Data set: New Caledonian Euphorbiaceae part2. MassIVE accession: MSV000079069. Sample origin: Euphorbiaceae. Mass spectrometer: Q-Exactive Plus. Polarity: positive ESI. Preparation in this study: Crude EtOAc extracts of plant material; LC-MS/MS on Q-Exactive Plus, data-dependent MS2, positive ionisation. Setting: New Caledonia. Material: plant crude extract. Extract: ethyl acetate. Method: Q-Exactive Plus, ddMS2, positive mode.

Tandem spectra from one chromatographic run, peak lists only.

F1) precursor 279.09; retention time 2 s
Dominant, 60-100%: 149.0233. Major, 25-60%: 63.8952, 279.0928. Minor, 5-25%: 63.8990, 219.0575. Trace, 0-5%: 52.0789, 57.0705, 103.9286, 105.9639, 150.0266.

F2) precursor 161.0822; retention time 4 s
Dominant, 60-100%: 93.0454, 120.0557, 161.0824. Major, 25-60%: 68.0501, 121.0638. Minor, 5-25%: 95.0603, 96.0447, 119.0609, 133.1004, 134.0711.

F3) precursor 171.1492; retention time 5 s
Dominant, 60-100%: 72.0450, 89.0714, 171.1494. Minor, 5-25%: 83.0860. Trace, 0-5%: 91.8666.

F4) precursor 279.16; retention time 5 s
Dominant, 60-100%: 149.0233. Minor, 5-25%: 65.2610. Trace, 0-5%: 80.4575.

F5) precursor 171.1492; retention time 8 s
Dominant, 60-100%: 72.0450, 89.0713, 171.1496. Minor, 5-25%: 83.0860.

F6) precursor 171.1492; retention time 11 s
Dominant, 60-100%: 72.0449, 89.0714, 171.1492. Minor, 5-25%: 83.0859, 155.8053.

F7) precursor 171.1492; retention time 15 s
Dominant, 60-100%: 89.0714, 171.1488. Major, 25-60%: 72.0451. Minor, 5-25%: 55.0549, 83.0860.

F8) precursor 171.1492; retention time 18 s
Dominant, 60-100%: 72.0450, 89.0714, 171.1492. Major, 25-60%: 83.0860. Trace, 0-5%: 133.8786.

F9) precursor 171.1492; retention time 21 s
Dominant, 60-100%: 89.0714, 171.1491. Major, 25-60%: 72.0451. Minor, 5-25%: 83.0859.

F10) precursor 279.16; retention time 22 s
Dominant, 60-100%: 149.0234. Minor, 5-25%: 65.4553, 65.4585. Trace, 0-5%: 183.3063.

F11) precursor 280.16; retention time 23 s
Dominant, 60-100%: 149.0235. Minor, 5-25%: 56.9909, 106.0916, 111.8678, 150.0272.

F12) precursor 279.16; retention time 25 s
Dominant, 60-100%: 149.0234. Minor, 5-25%: 219.0573. Trace, 0-5%: 71.0859, 150.0267.

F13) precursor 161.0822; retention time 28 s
Dominant, 60-100%: 93.0454, 120.0558, 161.0825. Major, 25-60%: 68.0501, 96.0447, 121.0636. Minor, 5-25%: 54.0344, 95.0607, 119.0609, 134.0715.

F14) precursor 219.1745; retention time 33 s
Dominant, 60-100%: 63.8973. Major, 25-60%: 219.1736. Minor, 5-25%: 63.9009, 73.9851, 79.9399.

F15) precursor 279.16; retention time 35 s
Dominant, 60-100%: 149.0233. Minor, 5-25%: 219.0571. Trace, 0-5%: 86.0149.

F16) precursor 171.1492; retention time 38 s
Dominant, 60-100%: 72.0450, 89.0713, 171.1494. Minor, 5-25%: 83.0862.

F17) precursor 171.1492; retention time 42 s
Dominant, 60-100%: 89.0715, 171.1492. Major, 25-60%: 72.0451. Minor, 5-25%: 81.0704, 83.0861.

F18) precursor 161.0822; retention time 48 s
Dominant, 60-100%: 93.0452, 120.0558, 161.0821. Major, 25-60%: 68.0501, 121.0638. Minor, 5-25%: 79.0296, 95.0608, 96.0448, 119.0606, 134.0713.

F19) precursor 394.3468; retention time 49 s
Dominant, 60-100%: 98.0968. Major, 25-60%: 311.1172. Minor, 5-25%: 182.1539, 394.3466. Trace, 0-5%: 57.0706, 96.0810.

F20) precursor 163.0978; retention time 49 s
Dominant, 60-100%: 54.0345, 81.0452, 122.0714, 163.0976. Minor, 5-25%: 95.0607, 113.9638, 121.0635, 123.0788, 136.0869, 140.0818.

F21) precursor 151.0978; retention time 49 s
Dominant, 60-100%: 111.0793, 151.0976. Major, 25-60%: 110.0716. Minor, 5-25%: 68.0501, 69.0453, 83.0609, 109.0765, 110.0836, 124.0870, 134.0712.

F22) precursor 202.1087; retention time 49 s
Dominant, 60-100%: 161.0820. Minor, 5-25%: 120.0557, 162.0868, 179.0926, 202.1085. Trace, 0-5%: 79.0295, 93.0450, 119.0607, 121.0641, 134.0710.

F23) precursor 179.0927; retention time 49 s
Dominant, 60-100%: 56.0138, 137.0821. Major, 25-60%: 97.0400, 179.0927. Minor, 5-25%: 95.0607, 110.0716, 136.0869, 137.1059, 138.1023, 162.1023.

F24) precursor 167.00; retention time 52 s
Dominant, 60-100%: 134.9198, 157.0109. Major, 25-60%: 61.0113, 79.0218, 142.9669. Minor, 5-25%: 78.0140, 115.9643, 116.9094, 139.0003, 152.9303.

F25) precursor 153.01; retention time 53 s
Dominant, 60-100%: 109.0111, 123.0084. Major, 25-60%: 79.0217, 101.0137, 111.9686, 130.9664, 148.9769. Minor, 5-25%: 61.0113, 71.9299, 141.0160.

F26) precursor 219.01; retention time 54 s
Dominant, 60-100%: 157.0111, 159.0065, 192.9622. Major, 25-60%: 61.0113, 134.9562, 150.9512. Minor, 5-25%: 152.9668, 158.0144, 178.9457, 219.0102.

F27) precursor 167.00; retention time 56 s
Dominant, 60-100%: 134.9198, 157.0109. Major, 25-60%: 79.0217, 142.9669. Minor, 5-25%: 61.0113, 78.0139, 116.9095, 139.0004, 141.0160, 152.9302.

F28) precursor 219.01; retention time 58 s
Dominant, 60-100%: 157.0110, 159.0065, 192.9621. Major, 25-60%: 134.9561. Minor, 5-25%: 61.0113, 150.9510, 152.9665, 158.0146, 200.9991, 219.0097.

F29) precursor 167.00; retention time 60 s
Dominant, 60-100%: 134.9198, 157.0109. Major, 25-60%: 61.0113, 79.0217, 142.9669. Minor, 5-25%: 90.9481, 139.0004, 141.0161, 143.9670, 152.9302.

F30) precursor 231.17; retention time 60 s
Dominant, 60-100%: 85.9801, 114.0916. Minor, 5-25%: 131.1179, 148.9699, 213.1595. Trace, 0-5%: 55.0550, 61.0112, 214.1437.

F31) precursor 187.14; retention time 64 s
Dominant, 60-100%: 114.0915. Minor, 5-25%: 55.9351, 79.0216, 88.0219, 105.9351, 128.9509, 142.9503, 163.9401. Trace, 0-5%: 118.9429, 135.9452.

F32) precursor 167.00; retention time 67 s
Dominant, 60-100%: 157.0109. Major, 25-60%: 79.0217, 134.9198, 142.9669. Minor, 5-25%: 61.0113, 116.9094, 139.0002, 141.0159, 143.9672, 152.9303.

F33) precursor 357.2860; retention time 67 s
Dominant, 60-100%: 114.0916, 227.1753. Major, 25-60%: 131.1180, 244.2017, 340.2585, 357.2860. Minor, 5-25%: 96.0812, 209.1648, 322.2484, 339.2747.

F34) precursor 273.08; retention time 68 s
Dominant, 60-100%: 123.0442. Minor, 5-25%: 61.0114, 90.9480, 105.9174, 118.9249, 133.9484, 135.9276, 147.0440, 151.9590, 195.9490.

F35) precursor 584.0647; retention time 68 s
Dominant, 60-100%: 283.9795, 343.9972. Major, 25-60%: 191.9533, 251.9715, 264.9798, 355.0098, 368.0187. Minor, 5-25%: 254.9754, 301.9873, 314.9931.

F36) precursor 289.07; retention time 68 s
Dominant, 60-100%: 123.0443. Major, 25-60%: 163.0389. Minor, 5-25%: 63.9207, 139.0390, 145.0283, 205.0495. Trace, 0-5%: 124.0472, 151.0391.

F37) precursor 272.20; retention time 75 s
Dominant, 60-100%: 114.0915. Minor, 5-25%: 61.0113, 62.0190, 65.9834, 79.0217, 131.1174, 142.0861, 149.9629, 151.0755, 218.8677.

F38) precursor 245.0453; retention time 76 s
Dominant, 60-100%: 159.0086, 167.9536, 185.9642. Major, 25-60%: 166.9951, 185.0056. Minor, 5-25%: 109.0262, 134.9199, 149.9435, 157.0107, 230.9072.

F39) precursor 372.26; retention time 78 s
Dominant, 60-100%: 89.0601, 294.9545. Minor, 5-25%: 133.0858, 276.9995, 341.0213.

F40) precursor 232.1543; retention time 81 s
Dominant, 60-100%: 114.0915. Major, 25-60%: 214.1436. Minor, 5-25%: 55.0548, 101.0600, 132.1019. Trace, 0-5%: 69.0704, 96.0812, 115.0757, 115.0950, 215.1461.

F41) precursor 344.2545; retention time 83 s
Dominant, 60-100%: 114.0915. Major, 25-60%: 227.1752. Minor, 5-25%: 89.0602, 96.0811, 131.1178, 228.1592, 244.2014, 326.2440, 327.2260.

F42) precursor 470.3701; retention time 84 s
Dominant, 60-100%: 114.0914, 227.1749. Major, 25-60%: 209.1643, 226.1910, 244.2020, 322.2480, 340.2583, 357.2854, 470.3688. Minor, 5-25%: 452.3595.

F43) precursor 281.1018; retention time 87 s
Dominant, 60-100%: 81.0340, 221.0805. Major, 25-60%: 63.9352, 191.0704, 204.0780, 220.0731, 263.0912. Minor, 5-25%: 219.0643, 234.0885, 235.0959.

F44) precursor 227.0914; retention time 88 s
Dominant, 60-100%: 167.0704, 178.0624. Major, 25-60%: 209.0802. Minor, 5-25%: 139.0755, 166.0079, 166.0624, 167.0037, 181.0858, 183.0652, 195.0653.

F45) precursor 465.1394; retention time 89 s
Dominant, 60-100%: 151.0388. Minor, 5-25%: 123.0441, 139.0389, 181.0492, 303.0861. Trace, 0-5%: 147.0439, 152.0425, 163.0392, 165.0545.

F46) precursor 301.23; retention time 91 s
Dominant, 60-100%: 114.0915. Minor, 5-25%: 62.0191, 115.0948, 131.1179. Trace, 0-5%: 227.1750.

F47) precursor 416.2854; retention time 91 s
Dominant, 60-100%: 89.0602. Major, 25-60%: 133.0858. Minor, 5-25%: 79.0218, 204.0065, 361.3817.

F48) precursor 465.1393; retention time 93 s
Dominant, 60-100%: 151.0389. Major, 25-60%: 303.0858. Minor, 5-25%: 85.0289, 123.0440, 139.0389, 147.0442, 152.0425, 165.0548, 181.0492, 193.0490.

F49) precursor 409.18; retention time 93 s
Dominant, 60-100%: 409.1829. Trace, 0-5%: 67.9458, 79.0219, 203.0535, 274.0659.

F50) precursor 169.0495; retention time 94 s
Dominant, 60-100%: 141.0545, 169.0494. Major, 25-60%: 109.0286. Minor, 5-25%: 61.0113, 81.0339, 126.0312, 134.9199, 137.0234, 151.0389. Trace, 0-5%: 142.0579.

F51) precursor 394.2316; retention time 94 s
Dominant, 60-100%: 394.2313. Major, 25-60%: 266.1836. Trace, 0-5%: 64.9166, 266.2111.

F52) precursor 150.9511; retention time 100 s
Dominant, 60-100%: 61.0113. Major, 25-60%: 120.9406, 150.9509. Minor, 5-25%: 64.0133, 72.9376, 102.9302, 105.9633, 107.9601, 135.9276, 138.9510.

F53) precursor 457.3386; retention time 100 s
Dominant, 60-100%: 114.0915. Major, 25-60%: 227.1751. Minor, 5-25%: 96.0811, 131.1178, 209.1645, 228.1591, 244.2020, 340.2592, 357.2864, 439.3300.

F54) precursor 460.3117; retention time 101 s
Dominant, 60-100%: 89.0601. Major, 25-60%: 64.0708, 133.0859. Trace, 0-5%: 87.0442.

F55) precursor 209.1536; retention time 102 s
Dominant, 60-100%: 109.0651. Minor, 5-25%: 95.0495, 99.0444, 133.1013, 135.0804, 153.0910, 185.9275, 191.1432, 203.9383, 209.1531.

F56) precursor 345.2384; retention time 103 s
Dominant, 60-100%: 114.0915. Major, 25-60%: 228.1591. Minor, 5-25%: 96.0811, 132.1019, 137.0597, 227.1754, 245.1861, 327.2278. Trace, 0-5%: 69.0704, 115.0756.

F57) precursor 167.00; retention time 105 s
Dominant, 60-100%: 157.0109. Major, 25-60%: 134.9198, 142.9669. Minor, 5-25%: 61.0113, 79.0217, 88.9530, 139.0001, 141.0160, 149.0231, 152.9302.

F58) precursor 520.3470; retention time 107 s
Dominant, 60-100%: 520.3458. Minor, 5-25%: 63.9350. Trace, 0-5%: 63.9316, 69.9033, 142.9961, 345.0338, 472.0880.

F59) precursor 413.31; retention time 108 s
Dominant, 60-100%: 114.0915. Minor, 5-25%: 131.1178, 227.1751, 228.1590, 244.2020. Trace, 0-5%: 113.1077, 115.0947, 226.1913, 340.2582, 341.2410.

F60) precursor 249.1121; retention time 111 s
Dominant, 60-100%: 159.0803, 249.1119. Major, 25-60%: 131.0855, 161.0960, 187.0752, 189.0909, 204.0779. Minor, 5-25%: 129.0699, 171.0801, 231.1013.
